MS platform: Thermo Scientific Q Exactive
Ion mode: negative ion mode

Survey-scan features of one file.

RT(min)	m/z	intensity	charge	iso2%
17.64	923.473	2.8e5	-	-
17.65	904.008	1.3e6	-	-
17.65	534.494	9.5e5	-	-
17.65	821.504	7.9e5	-	-
17.65	850.526	7.9e5	-	-
17.65	469.356	7.7e5	-	-
17.65	706.487	6.8e5	-	-
17.65	735.507	6.1e5	-	-
17.65	776.509	5.7e5	-	-
17.65	846.030	5.3e5	2	-
17.65	882.474	4.0e5	-	-
17.65	469.417	2.1e5	-	-
17.65	776.008	1.2e6	-	-
17.65	727.521	1.1e6	-	-
17.65	714.956	5.3e5	-	-
17.65	863.007	3.8e5	-	-
17.65	981.016	3.1e5	-	-
17.65	961.551	3.0e5	-	-
17.65	933.031	2.7e5	-	-
17.66	223.148	9.3e5	-	-
17.66	305.228	8.6e5	-	-
17.66	797.542	6.2e5	-	-
17.66	818.011	3.9e5	-	-
17.66	892.027	2.8e5	-	-
17.66	157.123	2.7e5	-	-
17.67	870.493	5.5e5	-	-
17.67	653.505	5.3e5	-	-
17.67	633.541	3.0e5	-	-
17.67	688.974	2.5e5	-	-
17.67	895.019	1.3e6	-	-
17.67	144.024	4.7e5	-	-
17.67	764.528	3.9e5	-	-
17.67	139.730	2.7e5	-	-
17.68	747.488	7.3e5	-	-
17.68	899.012	7.3e5	-	-
17.68	694.507	6.8e5	2	-
17.68	723.026	5.6e5	-	-
17.68	628.477	4.7e5	-	-
17.68	451.989	2.9e5	-	-
17.68	906.998	2.7e5	-	-
17.68	550.613	2.1e5	-	-
17.68	705.986	1.4e6	1	-
17.68	602.977	6.0e5	-	-
17.68	777.010	3.4e5	-	-
17.69	653.004	1.1e6	-	-
17.69	837.479	3.9e5	-	-
17.69	652.963	3.8e5	-	-
17.69	222.893	9.2e5	-	-
17.69	82.003	7.8e5	-	-
17.69	799.969	7.2e5	1	-
17.69	942.941	5.2e5	-	-
17.69	896.020	4.7e5	-	-
17.69	824.996	4.5e5	-	-
17.69	877.977	4.0e5	-	-
17.69	406.002	3.3e5	-	-
17.70	828.990	1.1e6	1	-
17.70	541.979	8.4e5	-	-
17.70	304.820	8.2e5	-	-
17.70	910.992	8.1e5	1	-
17.70	840.970	6.1e5	-	-
17.70	682.025	5.0e5	-	-
17.70	583.482	4.9e5	2	-
17.70	807.956	4.7e5	-	-
17.70	468.698	4.3e5	-	-
17.70	977.021	4.2e5	-	-
17.70	889.960	3.9e5	-	-
17.70	815.017	3.8e5	-	-
17.70	718.467	3.7e5	-	-
17.70	788.990	3.6e5	-	-
17.70	865.998	3.4e5	2	-
17.70	853.951	3.4e5	-	-
17.70	992.996	3.2e5	-	-
17.70	755.477	2.8e5	-	-
17.70	386.779	1.0e6	-	-
17.70	713.972	8.0e5	-	-
17.70	676.966	7.0e5	-	-
17.70	665.485	6.9e5	2	-
17.70	848.957	6.8e5	-	-
17.70	758.967	6.6e5	2	-
17.70	635.963	6.1e5	2	-
17.70	795.975	4.9e5	-	-
17.70	643.979	4.6e5	-	-
17.70	386.735	4.5e5	-	-
17.70	561.975	4.3e5	-	-
17.70	305.223	4.2e5	-	-
17.70	803.963	4.1e5	-	-
17.70	743.495	3.4e5	-	-
17.70	387.314	3.4e5	-	-
17.70	139.741	2.2e5	-	-
17.70	742.955	1.8e5	-	-
17.71	631.970	8.7e5	2	-
17.71	934.954	6.4e5	1	-
17.71	660.990	4.5e5	-	-
17.71	708.946	3.6e5	-	-
17.71	525.999	3.1e5	-	-
17.71	763.963	3.0e5	-	-
17.71	262.874	2.1e5	-	-
17.71	852.952	8.9e5	-	-
17.71	223.131	6.1e5	-	-
17.71	118.970	5.6e5	-	-
17.71	305.200	5.4e5	-	-
17.71	766.955	4.9e5	2	-
17.71	721.959	4.3e5	-	-
17.71	684.951	3.6e5	-	-
17.71	714.474	2.8e5	-	-
17.71	790.951	2.7e5	-	-
17.71	402.739	2.6e5	-	-
17.71	569.963	2.5e5	-	-
17.72	770.948	1.1e6	-	-
17.72	223.146	7.3e5	-	-
17.72	742.993	5.5e5	-	-
17.72	156.927	5.3e5	-	-
17.72	630.960	5.1e5	-	-
17.72	860.939	4.6e5	-	-
17.72	639.956	4.4e5	-	-
17.72	701.992	4.0e5	-	-
17.72	666.984	3.9e5	-	-
17.72	815.943	3.2e5	-	-
17.72	784.496	3.2e5	-	-
17.72	520.973	3.0e5	-	-
17.72	183.014	2.9e5	-	-
17.72	725.953	4.3e5	1	-
17.72	786.922	3.7e5	-	-
17.72	666.961	2.7e5	-	-
17.72	772.015	2.0e5	-	-
17.73	650.986	7.2e5	-	-
17.73	544.941	6.9e5	-	-
17.73	502.976	5.7e5	-	-
17.73	594.962	5.2e5	-	-
17.73	222.895	5.0e5	-	-
17.73	778.935	4.2e5	-	-
17.73	868.925	3.7e5	-	-
17.73	729.945	3.4e5	-	-
17.73	584.980	3.1e5	-	-
17.73	681.959	3.1e5	-	-
17.73	632.953	2.9e5	-	-
17.73	950.928	2.7e5	-	-
17.73	611.961	2.7e5	-	-
17.73	570.962	2.6e5	-	-
17.73	124.002	2.1e5	-	-
17.73	568.986	1.3e6	1	16
17.73	458.967	1.1e6	-	-
17.73	606.999	7.1e5	-	-
17.73	598.955	6.4e5	-	-
17.73	626.944	4.7e5	-	-
17.73	553.960	4.4e5	-	-
17.73	733.938	4.4e5	-	-
17.73	674.950	3.6e5	-	-
17.73	651.965	2.9e5	-	-
17.73	378.962	2.5e5	-	-
17.73	561.947	2.5e5	-	-
17.74	606.942	1.1e6	-	-
17.74	524.938	8.4e5	-	-
17.74	254.968	7.4e5	-	-
17.74	486.983	6.5e5	-	-
17.74	548.957	6.0e5	1	-
17.74	584.959	4.9e5	-	-
17.74	712.964	4.8e5	-	-
17.74	696.933	4.1e5	-	-
17.74	501.981	4.0e5	-	-
17.74	794.966	3.5e5	-	-
17.74	321.180	3.2e5	-	-
17.74	704.919	3.1e5	-	-
17.74	602.950	3.0e5	-	-
17.74	99.038	2.9e5	-	-
17.74	181.087	2.7e5	-	-
17.74	542.969	2.7e5	-	-
17.74	403.257	2.3e5	-	-
17.74	728.938	2.3e5	-	-
17.74	673.473	2.3e5	-	-
17.74	323.999	2.3e5	-	-
17.74	772.926	2.3e5	-	-
17.74	142.320	2.0e5	-	-
17.74	460.965	2.0e5	-	-
17.74	376.964	1.5e6	-	-
17.74	304.858	8.3e5	-	-
17.74	294.961	7.7e5	-	-
17.74	540.970	5.4e5	-	-
17.74	516.952	5.1e5	-	-
17.74	643.950	4.2e5	-	-
17.74	756.952	3.8e5	-	-
17.74	592.946	3.7e5	-	-
17.74	838.955	3.4e5	-	-
17.74	404.979	3.4e5	-	-
17.74	622.916	3.2e5	-	-
17.74	647.943	3.2e5	-	-
17.74	502.957	2.9e5	-	-
17.74	771.951	2.6e5	-	-
17.74	512.958	2.6e5	-	-
17.74	390.001	2.5e5	-	-
17.74	504.972	2.5e5	-	-
17.74	677.957	2.3e5	-	-
17.74	412.992	2.2e5	-	-
17.74	510.963	2.2e5	-	-
17.74	482.928	2.2e5	-	-
17.74	263.149	2.1e5	-	-
17.74	812.935	2.1e5	-	-
17.74	958.915	1.9e5	-	-
17.75	78.959	1.4e6	-	-
17.75	509.968	3.4e5	-	-
